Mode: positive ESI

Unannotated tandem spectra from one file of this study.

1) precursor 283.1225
# m/e, rel. int.
150.077, 100
151.081, 89
283.121, 19

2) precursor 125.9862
# m/e, rel. int.
52.430, 17
56.522, 15
64.286, 16
68.701, 13
69.979, 100
84.960, 30
86.535, 14
91.323, 13
102.990, 17
108.501, 12
120.232, 14

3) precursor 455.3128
# m/e, rel. int.
68.949, 18
68.960, 17
70.070, 4
70.076, 3
194.117, 48
195.070, 2
195.107, 5
195.137, 3
196.169, 5
455.312, 100

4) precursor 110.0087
# m/e, rel. int.
68.982, 16
69.947, 12
69.983, 83
70.980, 75
83.014, 51
83.049, 6
84.011, 40
86.993, 16
87.993, 100
88.990, 82
101.025, 61
102.022, 47
105.003, 10
106.004, 60
107.001, 48

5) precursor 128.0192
# m/e, rel. int.
66.883, 8
69.963, 59
70.013, 50
71.943, 21
84.081, 100
84.960, 10
88.952, 42
90.048, 9
97.008, 14

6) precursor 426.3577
# m/e, rel. int.
149.045, 38
167.055, 100

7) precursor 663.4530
# m/e, rel. int.
57.070, 32
147.117, 4
251.046, 8
327.077, 80
383.140, 60
439.203, 81
495.266, 100
551.328, 68
607.391, 66
663.451, 20

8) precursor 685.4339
# m/e, rel. int.
69.346, 2
685.434, 100

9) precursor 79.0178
# m/e, rel. int.
55.438, 10
56.965, 45
57.834, 11
58.505, 7
59.282, 6
59.426, 5
60.986, 19
62.163, 5
67.510, 6
69.628, 100
71.663, 6
76.017, 11

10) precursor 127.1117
# m/e, rel. int.
55.054, 4
59.931, 12
69.012, 43
69.019, 21
70.052, 70
70.060, 76
70.066, 77
70.074, 100

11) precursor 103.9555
# m/e, rel. int.
62.929, 100

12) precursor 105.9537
# m/e, rel. int.
64.927, 100

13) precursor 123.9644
# m/e, rel. int.
51.016, 6
57.911, 6
59.047, 6
68.917, 100
69.921, 25
69.973, 41
69.992, 12
69.999, 33
70.015, 32
72.937, 8
73.937, 8
75.989, 6
83.929, 6
87.091, 6
103.959, 6
107.101, 5
116.971, 13

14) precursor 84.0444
# m/e, rel. int.
56.050, 14
70.291, 1
84.045, 100

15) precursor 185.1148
# m/e, rel. int.
114.956, 5
116.972, 30
117.980, 100
143.959, 7
161.945, 7
161.969, 9
185.115, 74

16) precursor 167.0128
# m/e, rel. int.
50.279, 20
51.216, 18
54.095, 20
70.541, 72
84.960, 100
88.622, 19
108.554, 18
141.149, 19
163.854, 21

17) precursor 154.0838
# m/e, rel. int.
55.935, 9
68.943, 9
70.018, 11
70.031, 26
70.041, 23
70.049, 8
109.959, 100
114.972, 13
128.951, 9
130.982, 9
131.986, 6
154.085, 17

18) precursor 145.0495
# m/e, rel. int.
55.935, 100
56.942, 5
70.025, 13
72.937, 30
74.953, 12
84.081, 35
90.948, 65
118.942, 20
118.967, 28
119.975, 8
121.966, 21
136.953, 18

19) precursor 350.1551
# m/e, rel. int.
70.024, 13
85.029, 23
193.931, 5
194.045, 21
194.118, 13
196.072, 100

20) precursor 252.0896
# m/e, rel. int.
98.984, 100
196.072, 78
208.984, 6

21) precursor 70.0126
# m/e, rel. int.
56.965, 100
58.505, 15
67.510, 33

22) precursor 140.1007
# m/e, rel. int.
80.945, 82
87.878, 18
88.978, 18
93.067, 35
94.073, 100
95.079, 41
98.885, 17
116.965, 79
116.973, 44
121.062, 19
122.068, 32
140.100, 78

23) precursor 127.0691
# m/e, rel. int.
86.060, 4
99.074, 100
127.069, 32

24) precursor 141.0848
# m/e, rel. int.
56.942, 39
72.937, 28
90.947, 14
97.968, 7
98.060, 5
113.963, 100
131.974, 41

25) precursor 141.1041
# m/e, rel. int.
52.010, 6
56.943, 31
69.942, 41
72.937, 13
83.979, 6
94.070, 42
95.076, 86
96.082, 44
96.971, 7
113.963, 76
116.971, 10
122.065, 25
123.071, 45
124.077, 8
131.974, 13
141.104, 100

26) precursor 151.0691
# m/e, rel. int.
95.080, 21
123.074, 100
151.068, 33

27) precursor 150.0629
# m/e, rel. int.
80.945, 11
94.073, 20
105.963, 5
116.966, 17
122.068, 100
123.074, 8
139.982, 9
150.063, 23

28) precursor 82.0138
# m/e, rel. int.
50.516, 11
56.965, 54
67.510, 24
70.283, 31
71.029, 100
73.638, 5
75.506, 5
80.034, 6

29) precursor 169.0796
# m/e, rel. int.
99.074, 19
100.077, 30
122.066, 7
123.071, 20
124.077, 11
127.069, 46
128.072, 100
151.066, 12
152.072, 5
152.082, 19

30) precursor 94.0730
# m/e, rel. int.
67.051, 13
68.057, 3
77.038, 2
94.073, 100

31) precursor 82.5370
# m/e, rel. int.
62.024, 6
71.029, 100
80.034, 15

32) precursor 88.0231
# m/e, rel. int.
60.958, 100
69.983, 32
70.065, 19

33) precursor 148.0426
# m/e, rel. int.
65.039, 23
79.949, 19
121.028, 100
121.039, 22
137.987, 26
148.039, 22

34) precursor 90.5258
# m/e, rel. int.
56.965, 16
61.722, 14
61.839, 70
66.545, 14
70.596, 50
71.665, 100
75.224, 13

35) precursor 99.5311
# m/e, rel. int.
56.965, 23
57.935, 100
71.059, 55

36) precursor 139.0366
# m/e, rel. int.
68.997, 15
79.949, 11
80.945, 44
98.955, 11
98.984, 14
115.970, 13
116.965, 100
116.972, 33
121.029, 59

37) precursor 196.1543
# m/e, rel. int.
55.935, 50
56.068, 11
116.966, 23
168.997, 62
169.932, 38
183.911, 18
190.924, 14
196.154, 100

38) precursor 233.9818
# m/e, rel. int.
55.935, 39
69.942, 92
89.940, 19
136.953, 26
137.059, 86
143.986, 27
171.981, 85
174.112, 70
189.992, 40
190.962, 18
196.154, 100
217.015, 34
233.981, 28

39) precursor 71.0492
# m/e, rel. int.
55.935, 10
71.049, 100

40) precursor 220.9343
# m/e, rel. int.
90.977, 100
194.032, 39
195.062, 6
195.098, 24

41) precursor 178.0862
# m/e, rel. int.
63.875, 23
70.900, 100
73.522, 22
81.298, 22
97.155, 29
135.107, 21

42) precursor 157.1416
# m/e, rel. int.
53.939, 8
58.065, 100
59.069, 55
83.049, 16
112.976, 7
126.955, 6
157.142, 23

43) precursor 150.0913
# m/e, rel. int.
80.945, 49
98.955, 15
105.963, 23
113.964, 7
116.966, 100
139.982, 57
144.961, 16
150.091, 56

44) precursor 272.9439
# m/e, rel. int.
71.102, 5
90.977, 100
204.956, 11

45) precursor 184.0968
# m/e, rel. int.
70.040, 8
70.047, 14
70.058, 15
117.979, 14
126.091, 10
141.022, 4
148.038, 39
166.050, 100
184.097, 5

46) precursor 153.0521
# m/e, rel. int.
70.043, 58
70.050, 42
70.060, 95
71.981, 6
84.011, 21
86.907, 5
88.990, 10
91.997, 9
93.033, 6
102.022, 63
108.961, 8
109.958, 7
118.886, 6
130.016, 100
132.133, 8
139.080, 6

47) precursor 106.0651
# m/e, rel. int.
64.927, 4
79.054, 72
106.065, 100

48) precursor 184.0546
# m/e, rel. int.
98.035, 1
99.038, 1
117.980, 1
126.030, 9
127.034, 14
139.039, 1
155.056, 5
156.060, 20
166.050, 1
184.055, 100

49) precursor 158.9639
# m/e, rel. int.
90.977, 100

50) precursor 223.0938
# m/e, rel. int.
61.040, 19
164.930, 100
194.032, 9
194.102, 4
223.094, 23

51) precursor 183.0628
# m/e, rel. int.
55.055, 82
83.049, 23
84.960, 12
96.937, 40
102.948, 8
105.033, 100
111.044, 25
113.964, 61
114.948, 66
116.966, 9
126.030, 20
131.974, 9
132.958, 75
137.079, 8
155.056, 21
155.974, 43
168.046, 8
170.079, 37

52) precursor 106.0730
# m/e, rel. int.
79.051, 5
80.057, 1
96.055, 2
97.062, 16
98.068, 9
106.073, 100

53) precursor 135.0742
# m/e, rel. int.
79.054, 4
107.079, 100
108.086, 15

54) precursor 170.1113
# m/e, rel. int.
124.106, 33
125.112, 100

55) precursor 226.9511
# m/e, rel. int.
57.959, 5
57.997, 5
68.959, 5
69.909, 24
76.086, 5
90.977, 100
92.981, 36
110.071, 8
126.917, 5
138.992, 6
160.968, 9
194.033, 8

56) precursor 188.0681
# m/e, rel. int.
53.040, 2
70.052, 40
80.067, 2
96.044, 9
98.133, 2
115.039, 5
160.061, 5
164.942, 2
188.068, 100

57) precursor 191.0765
# m/e, rel. int.
118.992, 2
122.924, 53
166.903, 2
191.076, 100

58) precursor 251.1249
# m/e, rel. int.
60.083, 4
98.984, 100
126.022, 6
134.018, 16
191.040, 19
194.032, 38
194.102, 37
196.117, 8
201.823, 4
251.125, 58

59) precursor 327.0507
# m/e, rel. int.
69.957, 11
80.948, 66
82.945, 51
98.984, 100
120.003, 9
150.014, 18
164.929, 10
169.985, 4
174.992, 13
180.903, 16
194.032, 87
194.102, 29
196.118, 7
200.040, 47

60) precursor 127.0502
# m/e, rel. int.
57.053, 6
83.032, 10
85.048, 30
110.043, 29
111.027, 100
127.049, 6

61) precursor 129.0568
# m/e, rel. int.
55.054, 15
112.030, 30
129.057, 100

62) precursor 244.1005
# m/e, rel. int.
117.054, 8
125.071, 7
128.053, 51
181.097, 100
194.117, 8
195.122, 30

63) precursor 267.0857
# m/e, rel. int.
55.935, 12
69.950, 6
70.009, 46
150.035, 6
157.966, 31
194.117, 36
195.122, 100
200.990, 10
203.078, 29

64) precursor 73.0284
# m/e, rel. int.
55.055, 4
55.935, 100
61.011, 46
62.990, 17
69.916, 24
73.028, 4

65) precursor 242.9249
# m/e, rel. int.
94.121, 54
119.881, 43
147.917, 43
194.033, 79
194.101, 100

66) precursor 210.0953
# m/e, rel. int.
55.055, 5
70.048, 22
81.033, 5
84.960, 5
97.028, 5
125.023, 99
149.059, 5
153.055, 5
166.085, 11
170.079, 4
185.103, 15
194.117, 35
195.122, 100
202.021, 5

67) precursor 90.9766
# m/e, rel. int.
55.844, 60
70.138, 7
71.164, 44
71.661, 100
77.189, 13
81.393, 61

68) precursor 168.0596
# m/e, rel. int.
80.945, 2
110.035, 25
111.038, 31
116.966, 2
139.982, 3
168.060, 100

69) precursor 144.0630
# m/e, rel. int.
69.033, 25
78.112, 24
84.081, 100
107.121, 23
107.957, 24
110.116, 21

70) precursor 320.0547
# m/e, rel. int.
56.815, 10
70.207, 33
86.511, 7
97.156, 16
98.538, 9
143.839, 7
163.286, 7
194.102, 29
194.117, 100

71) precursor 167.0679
# m/e, rel. int.
80.945, 17
95.049, 5
98.955, 8
110.035, 80
111.038, 100
116.966, 56
128.045, 5
129.049, 9
139.982, 51
144.961, 20
150.091, 4

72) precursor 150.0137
# m/e, rel. int.
53.028, 12
62.982, 91
120.003, 100
150.014, 56

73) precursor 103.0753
# m/e, rel. int.
62.929, 100
70.693, 45
74.545, 12
83.616, 12
97.156, 25

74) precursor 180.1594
# m/e, rel. int.
55.070, 7
134.096, 24
162.091, 100

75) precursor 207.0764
# m/e, rel. int.
56.965, 8
60.081, 4
70.036, 22
83.976, 16
85.028, 71
95.012, 4
125.023, 4
149.059, 7
161.070, 5
194.117, 100
195.087, 19
196.096, 8
196.903, 4
196.932, 6

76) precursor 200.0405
# m/e, rel. int.
50.419, 27
52.957, 25
55.112, 26
70.571, 100
77.892, 27
83.555, 24
87.769, 26
129.721, 25
143.565, 28
